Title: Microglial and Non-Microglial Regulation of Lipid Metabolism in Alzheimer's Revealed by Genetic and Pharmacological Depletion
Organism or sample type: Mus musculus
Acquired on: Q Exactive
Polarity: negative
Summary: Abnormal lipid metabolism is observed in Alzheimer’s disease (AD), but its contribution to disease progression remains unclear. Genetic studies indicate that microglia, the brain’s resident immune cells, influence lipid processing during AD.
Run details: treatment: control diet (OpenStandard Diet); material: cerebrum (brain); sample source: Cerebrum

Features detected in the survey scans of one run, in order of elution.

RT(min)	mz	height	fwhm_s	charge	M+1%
3.43	654.288	1.5e4	7	-	-
3.44	834.484	2.7e4	7	-	-
3.44	634.335	2.7e4	44	-	-
3.44	569.476	2.2e4	15	-	-
3.44	637.539	2.1e4	16	-	-
3.44	583.528	2.1e4	9	-	-
3.44	774.496	2.1e4	5	-	-
3.44	855.499	2.0e4	6	-	-
3.44	564.278	2.0e4	5	-	-
3.44	655.549	1.8e4	12	-	-
3.44	671.560	1.8e4	6	-	-
3.44	724.651	1.7e4	5	-	-
3.44	583.419	1.6e4	5	-	-
3.44	589.409	1.5e4	6	-	-
3.44	642.494	1.5e4	6	-	-
3.44	681.665	1.5e4	3	-	-
3.44	663.627	1.4e4	7	-	-
3.44	702.542	1.4e4	6	-	-
3.44	712.985	1.0e4	5	-	-
3.45	557.440	1.3e4	4	-	-
3.47	902.836	1.3e4	7	-	-
3.48	765.524	2.2e4	28	-	-
3.48	754.572	2.1e4	14	-	-
3.48	703.192	1.9e4	3	-	-
3.48	710.970	1.8e4	6	-	-
3.48	961.936	1.5e4	16	-	-
3.48	731.549	1.3e4	4	-	-
3.48	818.528	1.2e4	6	-	-
3.49	770.426	1.4e4	4	-	-
3.49	723.515	1.4e4	4	-	-
3.49	704.405	1.2e4	4	-	-
3.49	902.951	1.2e4	6	-	-
3.49	826.567	1.2e4	4	-	-
3.50	621.580	3.1e4	3	-	-
3.50	917.852	2.9e4	31	-	-
3.50	776.557	2.4e4	4	-	-
3.50	597.435	1.9e4	4	-	-
3.50	675.939	1.7e4	3	-	-
3.50	779.710	1.4e4	3	-	-
3.50	825.929	1.4e4	5	-	-
